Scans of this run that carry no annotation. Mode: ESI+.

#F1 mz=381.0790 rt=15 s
very strong (50-100%) at m/z 381.078.
medium (4-15%) at m/z 235.045, 263.061.
weak (0-4%) at m/z 126.054, 163.042, 183.054, 206.095.

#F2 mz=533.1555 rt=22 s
very strong (50-100%) at m/z 362.097.
strong (15-50%) at m/z 182.033, 191.039, 200.044, 263.061, 272.064, 281.071, 321.049, 353.091.
medium (4-15%) at m/z 97.031, 261.026, 279.038, 344.088, 363.097.
weak (0-4%) at m/z 146.023, 219.017, 322.051, 381.069.

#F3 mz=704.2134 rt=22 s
very strong (50-100%) at m/z 365.106.
strong (15-50%) at m/z 362.096.
medium (4-15%) at m/z 145.051, 163.060, 325.113, 353.091, 366.109.
weak (0-4%) at m/z 272.065.

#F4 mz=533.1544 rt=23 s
very strong (50-100%) at m/z 191.039, 362.096.
strong (15-50%) at m/z 182.034, 200.043, 263.059, 272.064, 281.069, 321.048, 353.091.
medium (4-15%) at m/z 170.036, 261.027, 279.039, 332.084, 344.087, 354.094, 363.059, 363.103, 381.067.

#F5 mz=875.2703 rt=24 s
very strong (50-100%) at m/z 362.097.
medium (4-15%) at m/z 353.093, 363.101, 533.157, 533.656.
weak (0-4%) at m/z 534.155.

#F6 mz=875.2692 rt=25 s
very strong (50-100%) at m/z 362.096.
medium (4-15%) at m/z 353.091, 363.098, 533.154, 533.656.
weak (0-4%) at m/z 364.091, 534.157.

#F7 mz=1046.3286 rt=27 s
very strong (50-100%) at m/z 362.096.
strong (15-50%) at m/z 365.106, 533.155, 533.656.
medium (4-15%) at m/z 163.061, 325.113, 343.122, 363.099, 534.157.
weak (0-4%) at m/z 360.147, 364.095, 366.113, 534.664, 704.207.

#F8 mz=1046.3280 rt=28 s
very strong (50-100%) at m/z 362.096.
strong (15-50%) at m/z 365.105, 533.156, 533.655.
medium (4-15%) at m/z 163.061, 325.114, 343.126, 363.103, 534.157.
weak (0-4%) at m/z 204.086, 326.114, 360.156, 364.090, 366.104, 366.142.

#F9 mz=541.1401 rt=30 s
very strong (50-100%) at m/z 277.002.
strong (15-50%) at m/z 198.970, 210.968, 234.988, 295.011, 337.023, 379.033, 397.041.
medium (4-15%) at m/z 138.060, 190.020, 232.996, 263.059, 280.046, 307.011, 339.019, 352.076, 370.084, 415.058.

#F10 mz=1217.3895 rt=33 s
very strong (50-100%) at m/z 362.098, 533.154.
strong (15-50%) at m/z 533.657.
medium (4-15%) at m/z 163.064, 325.128, 343.115, 360.154, 363.106, 364.094, 365.112, 366.111, 366.139, 534.154, 685.251, 704.217, 704.717, 876.284.
weak (0-4%) at m/z 204.087.

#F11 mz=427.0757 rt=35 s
very strong (50-100%) at m/z 261.029, 279.040.
strong (15-50%) at m/z 110.975, 189.005, 219.018, 237.028.
medium (4-15%) at m/z 116.994, 138.063, 161.015, 182.994, 194.992, 201.007, 231.022, 245.056, 262.029, 297.046, 321.047, 365.113.

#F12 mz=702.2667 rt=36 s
very strong (50-100%) at m/z 362.097.
strong (15-50%) at m/z 163.061, 325.113, 353.090, 365.104.
medium (4-15%) at m/z 145.050, 263.056, 272.062, 281.068, 363.095.
weak (0-4%) at m/z 127.038, 191.038, 200.042, 343.125, 344.085.

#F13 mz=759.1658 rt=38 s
very strong (50-100%) at m/z 321.050, 483.102.
strong (15-50%) at m/z 261.025, 279.038, 417.049, 435.058, 484.109, 603.144.
medium (4-15%) at m/z 138.057, 163.062, 281.051, 365.099, 418.050, 419.046, 485.133, 543.119, 604.161, 605.147.

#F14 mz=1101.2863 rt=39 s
very strong (50-100%) at m/z 603.144.
strong (15-50%) at m/z 417.049, 435.058, 483.098, 604.155, 723.188, 759.159.
medium (4-15%) at m/z 164.070, 321.045, 362.098, 365.103, 437.068, 529.096, 663.186, 759.216, 760.160, 761.157, 762.174.

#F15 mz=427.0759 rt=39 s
very strong (50-100%) at m/z 261.025, 279.040.
strong (15-50%) at m/z 237.026.
medium (4-15%) at m/z 141.997, 143.005, 170.999, 185.016, 187.018, 189.012, 201.007, 207.014, 219.016, 231.020, 236.050, 262.034, 263.063, 297.048, 321.054.

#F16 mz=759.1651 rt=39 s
very strong (50-100%) at m/z 279.038, 435.059, 483.100, 603.146.
strong (15-50%) at m/z 321.050, 365.104, 417.048, 418.060, 484.109.
medium (4-15%) at m/z 261.021, 322.051, 381.074, 393.067, 419.041, 437.059, 441.089, 590.048, 604.163.

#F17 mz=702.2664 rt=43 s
very strong (50-100%) at m/z 362.096.
strong (15-50%) at m/z 163.061, 365.104.
medium (4-15%) at m/z 85.032, 145.049, 263.060, 272.063, 281.072, 321.049, 325.115, 343.129, 353.090, 363.097.
weak (0-4%) at m/z 91.039, 191.042, 200.044, 279.043, 326.115.

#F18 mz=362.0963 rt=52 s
very strong (50-100%) at m/z 85.029, 97.032, 127.042, 161.026, 191.038, 201.008, 279.039, 347.099.
strong (15-50%) at m/z 103.005, 116.987, 146.033, 158.996, 170.032, 189.004, 207.024, 237.028, 261.028, 263.059.

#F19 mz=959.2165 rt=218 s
very strong (50-100%) at m/z 286.175.
strong (15-50%) at m/z 183.147, 211.143, 287.176.
medium (4-15%) at m/z 212.146, 385.240, 741.416, 788.645, 809.392, 830.626, 858.651, 858.901, 859.918, 887.680.
weak (0-4%) at m/z 762.843, 765.987, 787.868, 788.175.

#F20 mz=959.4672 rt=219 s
very strong (50-100%) at m/z 286.175.
strong (15-50%) at m/z 183.150, 211.144, 287.178.
medium (4-15%) at m/z 127.073, 169.136, 171.108, 189.130, 298.190, 385.257, 399.162, 763.347, 787.875, 806.387, 819.082, 858.652, 888.208, 947.461.

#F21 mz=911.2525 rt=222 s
very strong (50-100%) at m/z 286.176.
strong (15-50%) at m/z 120.081, 183.149, 233.168, 287.183.
medium (4-15%) at m/z 115.090, 184.151, 211.144, 212.153, 233.078, 234.168, 261.156, 379.192, 590.276, 684.296, 757.857, 830.396, 898.494.

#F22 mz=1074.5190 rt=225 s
very strong (50-100%) at m/z 286.177.
strong (15-50%) at m/z 183.148, 211.146, 287.181, 940.422.
medium (4-15%) at m/z 116.119, 204.091, 244.091, 385.247, 745.361, 803.022, 846.075, 896.398, 946.459, 949.001, 967.716, 978.766, 1011.468.

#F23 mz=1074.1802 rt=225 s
very strong (50-100%) at m/z 286.174.
strong (15-50%) at m/z 183.150, 211.143, 979.131.
medium (4-15%) at m/z 86.098, 287.178, 288.186, 302.208, 327.044, 341.709, 365.107, 586.255, 755.835, 823.758, 844.726, 904.931, 917.495, 941.477.

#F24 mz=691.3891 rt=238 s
very strong (50-100%) at m/z 169.133, 183.149, 199.180, 205.118, 227.176, 252.110.
strong (15-50%) at m/z 110.072, 136.078, 200.183, 211.145, 280.162, 282.185, 308.188, 379.236, 448.232, 459.265, 501.807, 502.304.

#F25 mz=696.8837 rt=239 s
very strong (50-100%) at m/z 199.180.
strong (15-50%) at m/z 110.076, 183.147, 197.127, 205.116, 211.146, 227.175, 228.175, 252.110, 563.288.
medium (4-15%) at m/z 212.107, 214.156, 228.129, 266.127, 379.173, 415.258, 476.231, 623.824.

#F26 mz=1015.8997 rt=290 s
very strong (50-100%) at m/z 226.119.
strong (15-50%) at m/z 183.150, 205.117, 211.144, 227.121, 309.156, 323.172, 325.189, 327.166, 354.180, 355.234, 436.254, 511.285, 598.304, 624.374, 625.374, 697.367, 862.471.

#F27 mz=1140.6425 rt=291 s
very strong (50-100%) at m/z 183.149, 226.118, 624.370, 1051.595.
strong (15-50%) at m/z 198.126, 211.143, 280.166, 323.174, 325.188, 354.180, 355.235, 408.261, 426.229, 436.257, 511.284, 696.412, 862.475, 1052.592.

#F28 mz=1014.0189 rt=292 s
very strong (50-100%) at m/z 226.120, 323.173.
strong (15-50%) at m/z 169.132, 183.149, 205.117, 211.145, 226.149, 227.122, 280.170, 309.155, 354.176, 355.243, 436.256, 454.249, 511.282, 572.329, 624.368, 890.030.

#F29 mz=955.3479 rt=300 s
very strong (50-100%) at m/z 183.150, 226.120.
strong (15-50%) at m/z 169.097, 169.133, 181.097, 198.122, 211.143, 217.133, 226.161, 245.126, 323.171, 340.158, 354.174, 396.222, 410.242, 453.250, 629.327, 716.352.

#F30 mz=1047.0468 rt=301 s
very strong (50-100%) at m/z 226.116.
strong (15-50%) at m/z 115.088, 136.077, 169.098, 183.150, 198.126, 211.143, 268.164, 323.172, 340.158, 340.197, 366.134, 367.230, 410.241, 425.248, 436.250, 511.282, 566.327.

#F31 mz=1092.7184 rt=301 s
very strong (50-100%) at m/z 226.118.
strong (15-50%) at m/z 183.148, 198.122, 211.143, 226.151, 245.129, 339.204, 367.237, 379.196, 436.253, 473.242, 480.314, 578.287.
medium (4-15%) at m/z 136.074, 274.093, 323.171, 483.297, 624.371.

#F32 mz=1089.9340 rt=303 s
very strong (50-100%) at m/z 226.119.
strong (15-50%) at m/z 183.149, 198.125, 211.144, 245.131, 327.168, 339.202, 367.231, 436.256, 453.249, 566.322, 716.350.
medium (4-15%) at m/z 169.132, 233.129, 261.125, 318.150, 410.236, 677.394.

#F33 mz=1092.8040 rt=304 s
very strong (50-100%) at m/z 226.119.
strong (15-50%) at m/z 169.099, 183.149, 198.124, 211.145, 212.149, 268.168, 323.172, 339.204, 354.173, 367.233, 436.249, 511.289, 566.327, 598.303, 624.373, 699.349, 788.432.

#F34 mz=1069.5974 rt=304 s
very strong (50-100%) at m/z 211.143, 226.117.
strong (15-50%) at m/z 101.074, 183.148, 252.109, 323.175, 339.210, 341.249, 436.252, 437.256, 470.248, 511.282, 598.298, 624.372, 640.378, 640.880, 697.371, 762.439.

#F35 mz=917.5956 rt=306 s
very strong (50-100%) at m/z 226.119.
strong (15-50%) at m/z 183.149, 198.123, 209.093, 211.143, 227.122, 245.129, 323.170, 327.168, 339.201, 354.181, 436.255, 470.242, 624.377.
medium (4-15%) at m/z 511.289, 598.306, 640.373, 697.374.

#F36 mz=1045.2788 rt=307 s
very strong (50-100%) at m/z 183.150, 226.119.
strong (15-50%) at m/z 169.132, 197.125, 198.123, 211.144, 227.121, 233.126, 245.127, 340.162, 388.165, 436.251, 453.244, 470.244, 572.315, 624.375, 677.392, 697.366.

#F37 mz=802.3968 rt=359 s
very strong (50-100%) at m/z 337.276, 556.303.
strong (15-50%) at m/z 170.085, 220.038, 338.279, 538.286, 557.301, 586.319.
medium (4-15%) at m/z 122.059, 152.069, 169.016, 350.146, 364.979, 368.163, 440.652, 478.295, 587.350, 604.324.

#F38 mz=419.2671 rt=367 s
very strong (50-100%) at m/z 247.121, 265.132.
medium (4-15%) at m/z 211.100, 229.111, 248.127, 266.137, 283.145.
weak (0-4%) at m/z 419.262.

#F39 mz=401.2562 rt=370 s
very strong (50-100%) at m/z 247.119, 265.131.
strong (15-50%) at m/z 211.102, 229.114, 283.139.
medium (4-15%) at m/z 190.104, 198.962, 223.018, 249.150, 251.022, 275.037, 283.177, 307.162, 325.169, 337.209, 359.070, 364.198, 373.961.

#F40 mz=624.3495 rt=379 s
very strong (50-100%) at m/z 622.030.
medium (4-15%) at m/z 337.273, 477.987, 540.007, 558.020.
weak (0-4%) at m/z 136.075, 393.976, 413.973, 415.976, 475.995, 541.010, 570.320.

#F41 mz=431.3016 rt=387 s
very strong (50-100%) at m/z 167.023, 223.049, 275.152, 331.179, 349.190.
strong (15-50%) at m/z 112.030, 131.001, 149.013, 203.111, 239.132, 257.141, 257.209, 276.155, 293.163, 294.196, 294.698, 350.194.
medium (4-15%) at m/z 183.174.

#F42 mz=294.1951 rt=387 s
very strong (50-100%) at m/z 275.153.
strong (15-50%) at m/z 131.003, 149.013, 167.022, 223.052, 239.134, 257.141.
medium (4-15%) at m/z 85.000, 95.085, 98.975, 109.102, 112.991, 185.032, 224.052, 257.215, 258.146, 276.159, 279.145.

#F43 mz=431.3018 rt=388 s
very strong (50-100%) at m/z 167.023, 203.112, 223.050, 275.154, 293.165, 331.179, 349.191.
strong (15-50%) at m/z 131.001, 149.012, 239.131, 257.147, 257.208, 294.193, 294.695.
medium (4-15%) at m/z 112.028, 258.221, 276.154, 295.198.

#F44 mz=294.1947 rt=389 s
very strong (50-100%) at m/z 167.023, 275.152.
strong (15-50%) at m/z 131.003, 149.012, 257.139.
medium (4-15%) at m/z 89.059, 95.085, 112.041, 134.998, 184.071, 203.107, 223.051, 239.123, 239.147, 241.143, 259.164, 276.153, 277.129.

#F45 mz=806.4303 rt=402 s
very strong (50-100%) at m/z 341.304, 560.332.
strong (15-50%) at m/z 342.309, 561.339.
medium (4-15%) at m/z 122.061, 131.074, 151.019, 152.070, 188.098, 206.994, 220.039, 350.144, 542.328, 543.318, 561.386, 572.332, 590.338, 626.580.

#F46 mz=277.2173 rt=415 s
very strong (50-100%) at m/z 275.152.
strong (15-50%) at m/z 149.026, 239.133, 257.145.
medium (4-15%) at m/z 105.068, 124.087, 133.002, 149.060, 153.066, 170.056, 218.132, 230.928, 235.170, 243.121, 247.091, 258.144, 259.140, 261.139.

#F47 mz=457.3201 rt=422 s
very strong (50-100%) at m/z 275.153.
strong (15-50%) at m/z 257.143, 276.159, 293.163.
medium (4-15%) at m/z 239.130, 258.149, 277.186, 294.169, 311.182.
weak (0-4%) at m/z 278.193.

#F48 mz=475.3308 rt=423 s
very strong (50-100%) at m/z 275.152.
strong (15-50%) at m/z 239.134, 257.140, 293.162.
medium (4-15%) at m/z 276.156, 311.171, 342.217.
weak (0-4%) at m/z 175.023, 199.068, 205.077, 259.155, 270.701, 288.033, 294.159, 353.199, 427.127, 440.659, 449.002.

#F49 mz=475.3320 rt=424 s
very strong (50-100%) at m/z 275.154.
strong (15-50%) at m/z 257.141, 293.161.
medium (4-15%) at m/z 239.130, 259.146, 276.154, 285.183, 294.169, 311.173, 473.333.
weak (0-4%) at m/z 98.987, 167.024, 198.991, 255.118, 275.287, 293.218, 353.202, 375.039.

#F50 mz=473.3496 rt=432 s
very strong (50-100%) at m/z 223.049, 303.185, 322.228.
strong (15-50%) at m/z 112.028, 131.002, 149.012, 167.022, 217.128, 267.165, 285.176, 304.187, 321.194, 322.731, 359.209, 377.221.
medium (4-15%) at m/z 285.242, 286.178, 360.213.

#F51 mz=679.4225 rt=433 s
very strong (50-100%) at m/z 303.184.
strong (15-50%) at m/z 285.173, 304.189, 321.194, 359.211, 569.407.
medium (4-15%) at m/z 267.163, 322.200, 341.201, 360.215, 375.254, 377.178, 377.222, 378.223, 395.188, 551.401, 570.413, 587.422.

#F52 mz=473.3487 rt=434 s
very strong (50-100%) at m/z 217.127, 223.048, 303.185.
strong (15-50%) at m/z 112.029, 131.001, 149.015, 167.022, 267.165, 285.175, 321.194, 322.227, 322.727, 359.212, 377.218.
medium (4-15%) at m/z 285.243, 304.185, 360.216, 378.227.

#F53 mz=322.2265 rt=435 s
very strong (50-100%) at m/z 303.185.
strong (15-50%) at m/z 131.000, 149.011, 167.023, 223.051, 267.166, 285.174.
medium (4-15%) at m/z 103.024, 112.031, 121.035, 185.035, 211.207, 229.215, 268.168, 271.152, 285.242, 286.180, 304.189.

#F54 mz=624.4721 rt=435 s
very strong (50-100%) at m/z 325.235, 622.029.
strong (15-50%) at m/z 322.227.
medium (4-15%) at m/z 217.128, 303.184, 322.727, 326.238, 359.211, 377.220, 477.989, 540.008.
weak (0-4%) at m/z 112.029, 223.052, 393.972, 455.986, 475.993, 541.013, 558.020.

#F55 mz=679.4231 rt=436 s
very strong (50-100%) at m/z 303.184.
strong (15-50%) at m/z 285.172, 321.196, 341.198, 359.209, 377.220, 569.408.
medium (4-15%) at m/z 267.165, 286.182, 304.183, 360.217, 375.253, 377.180, 378.224, 395.186, 413.195, 551.397, 570.411.

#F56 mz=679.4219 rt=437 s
very strong (50-100%) at m/z 303.185.
strong (15-50%) at m/z 267.159, 285.175, 304.186, 321.196, 359.210, 569.405.
medium (4-15%) at m/z 167.024, 286.175, 341.204, 360.216, 377.227, 395.185, 551.393, 570.413, 643.456.
weak (0-4%) at m/z 342.205, 587.414.

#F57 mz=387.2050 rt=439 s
very strong (50-100%) at m/z 303.186.
strong (15-50%) at m/z 267.163, 285.173, 304.189, 321.195.
medium (4-15%) at m/z 112.992, 167.069, 229.209, 248.075, 254.908, 269.170, 287.176, 305.178, 325.225, 330.137, 341.199, 385.290, 387.206.

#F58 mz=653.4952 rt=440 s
very strong (50-100%) at m/z 325.233, 351.254.
medium (4-15%) at m/z 159.004, 171.003, 203.025, 217.128, 303.184, 326.239, 349.275, 352.258, 518.428.
weak (0-4%) at m/z 276.999, 342.156, 349.241, 349.689, 350.304, 382.144, 651.899.

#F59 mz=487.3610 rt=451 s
very strong (50-100%) at m/z 487.363.
strong (15-50%) at m/z 367.193.
medium (4-15%) at m/z 120.982, 233.068, 240.983, 259.999, 267.942, 269.033, 272.780, 317.201, 318.992, 320.109, 365.831, 368.202, 369.199, 371.842, 385.215, 417.815.

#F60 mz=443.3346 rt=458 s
very strong (50-100%) at m/z 443.335.
strong (15-50%) at m/z 182.950.
medium (4-15%) at m/z 109.098, 158.972, 163.014, 164.989, 184.957, 207.051, 264.266, 281.094, 319.200, 333.159, 334.171, 335.167.
weak (0-4%) at m/z 175.137, 185.073, 202.960, 209.085.

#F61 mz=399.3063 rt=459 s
very strong (50-100%) at m/z 399.307.
strong (15-50%) at m/z 341.184.
medium (4-15%) at m/z 98.979, 107.084, 142.998, 155.020, 167.003, 169.028, 184.073, 190.001, 192.002, 202.988, 216.981, 243.014, 245.003, 259.207, 309.169, 355.203.

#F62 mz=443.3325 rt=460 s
very strong (50-100%) at m/z 443.334.
medium (4-15%) at m/z 146.980, 163.099, 179.051, 182.950, 184.959, 219.061, 261.076, 269.086, 283.972, 325.234, 334.171, 335.163, 337.217, 338.211, 377.266, 377.292.
weak (0-4%) at m/z 212.919.

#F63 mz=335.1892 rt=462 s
very strong (50-100%) at m/z 317.180, 335.188.
strong (15-50%) at m/z 140.984, 190.998, 318.179.
medium (4-15%) at m/z 133.989, 156.009, 167.008, 170.983, 182.999, 185.046, 189.005, 189.041, 203.022, 215.029, 279.090, 297.145, 329.117.

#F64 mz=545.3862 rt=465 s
very strong (50-100%) at m/z 317.178, 335.189.
medium (4-15%) at m/z 318.185, 336.193, 337.203, 353.208, 358.207.
weak (0-4%) at m/z 151.978, 163.040, 185.990, 190.119, 205.004, 209.053, 317.299, 339.287, 355.244, 438.745, 458.979.

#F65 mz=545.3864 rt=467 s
very strong (50-100%) at m/z 335.191.
strong (15-50%) at m/z 317.180.
medium (4-15%) at m/z 135.033, 274.182, 279.130, 303.180, 309.823, 318.181, 335.410, 337.204, 343.195, 377.135, 442.838, 518.077.
weak (0-4%) at m/z 196.005, 227.056, 241.982, 367.679.

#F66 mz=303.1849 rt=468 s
very strong (50-100%) at m/z 303.186.
strong (15-50%) at m/z 267.167, 285.177.
medium (4-15%) at m/z 134.100, 145.103, 220.887, 233.104, 239.097.
weak (0-4%) at m/z 113.064, 161.037, 199.889, 225.120, 229.164, 232.108, 262.916, 268.168, 269.168, 293.138.

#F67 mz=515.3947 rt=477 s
very strong (50-100%) at m/z 223.050, 231.145, 331.216, 350.257, 387.241.
strong (15-50%) at m/z 149.014, 295.194, 313.205, 349.229, 350.760, 405.252.
medium (4-15%) at m/z 167.024, 313.270, 314.208, 332.217, 351.264, 369.238, 389.239.

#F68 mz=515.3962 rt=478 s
very strong (50-100%) at m/z 223.049, 231.143, 331.216, 350.257, 387.244.
strong (15-50%) at m/z 112.027, 149.012, 167.024, 295.196, 313.205, 332.216, 349.226, 350.758, 405.252.
medium (4-15%) at m/z 95.089, 313.278, 351.261, 406.249.

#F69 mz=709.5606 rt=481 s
very strong (50-100%) at m/z 353.267, 379.283.
strong (15-50%) at m/z 354.271, 380.284.
medium (4-15%) at m/z 184.075.
weak (0-4%) at m/z 231.144, 363.261.

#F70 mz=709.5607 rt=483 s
very strong (50-100%) at m/z 353.266, 379.281.
strong (15-50%) at m/z 354.274, 380.286.
medium (4-15%) at m/z 355.274.
weak (0-4%) at m/z 184.071, 316.198, 350.758, 363.273, 381.292, 382.180.

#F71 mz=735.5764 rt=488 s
very strong (50-100%) at m/z 379.282.
strong (15-50%) at m/z 184.074, 380.283.
medium (4-15%) at m/z 377.154.
weak (0-4%) at m/z 140.068, 167.151, 185.080, 355.189, 357.091, 379.337, 395.215, 415.231, 591.960, 617.517, 732.411.

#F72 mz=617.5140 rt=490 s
very strong (50-100%) at m/z 335.169, 617.515.
strong (15-50%) at m/z 334.170, 337.178, 540.006, 558.012.
medium (4-15%) at m/z 117.961, 160.129, 195.072, 203.045, 230.987, 243.059, 246.922, 313.200, 353.168, 361.275, 447.249, 552.527.

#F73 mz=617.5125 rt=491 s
very strong (50-100%) at m/z 335.167, 337.171, 617.512.
strong (15-50%) at m/z 140.989, 165.922, 186.941, 201.975, 223.057, 251.029, 253.050, 254.067, 254.293, 334.166, 336.159, 353.178, 355.217, 477.995, 540.016.

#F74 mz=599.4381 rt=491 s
very strong (50-100%) at m/z 337.206.
strong (15-50%) at m/z 319.198, 355.214.
medium (4-15%) at m/z 320.200, 338.213, 340.294, 356.216, 360.247.
weak (0-4%) at m/z 184.070, 201.005, 227.230, 272.044, 304.233, 313.269, 321.220, 339.214, 341.305, 434.141.

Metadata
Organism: Homo sapiens
Mass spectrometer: maXis
Sample: extract: methanol-water (4:1); clinical group: healthy; material: breast milk; method: positive ESI, C18 RP-UPLC, maXis Impact, 10 uL injection
Tags: breast milk, GNPS, SEED CMI
Accession: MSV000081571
